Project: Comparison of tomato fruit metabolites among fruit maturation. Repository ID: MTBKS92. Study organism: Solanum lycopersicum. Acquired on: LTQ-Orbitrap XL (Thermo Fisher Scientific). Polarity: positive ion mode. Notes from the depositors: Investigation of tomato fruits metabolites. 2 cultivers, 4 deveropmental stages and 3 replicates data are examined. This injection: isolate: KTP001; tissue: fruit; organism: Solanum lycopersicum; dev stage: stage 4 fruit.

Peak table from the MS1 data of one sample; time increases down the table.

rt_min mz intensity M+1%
54.47 102.091 1.2e6 -
54.69 130.050 5.7e5 -
54.75 102.091 1.1e6 -
54.93 102.091 1.0e6 -
55.12 102.091 6.8e5 -
55.46 102.091 6.8e5 -
55.49 130.050 5.6e5 -
55.52 102.091 7.8e5 -
55.55 130.050 5.8e5 -
55.82 130.050 5.3e5 -
56.00 102.091 1.1e6 -
56.06 702.536 6.3e5 39
56.19 658.510 8.0e5 34
56.25 614.484 9.3e5 32
56.28 130.050 6.0e5 -
56.33 102.091 9.6e5 -
56.39 570.458 1.1e6 31
56.44 526.431 1.0e6 28
56.56 482.405 1.0e6 26
56.68 438.379 7.3e5 26
56.68 280.263 3.9e5 20
56.81 377.326 4.3e5 24
56.97 130.050 5.4e5 -
57.12 102.091 1.1e6 -
57.21 102.091 9.6e5 -
57.27 716.522 6.3e5 39
57.30 130.050 5.2e5 -
57.36 102.091 1.0e6 -
57.52 102.091 1.1e6 -
57.52 130.050 5.9e5 -
57.70 130.050 5.8e5 -
57.79 102.091 1.1e6 -
57.97 130.050 5.6e5 -
58.24 130.050 5.8e5 -
58.43 102.091 1.1e6 -
58.64 463.130 4.3e5 5
58.79 716.552 4.1e5 -
58.88 102.091 1.2e6 -
58.91 130.050 5.8e5 -
59.09 130.050 5.1e5 -
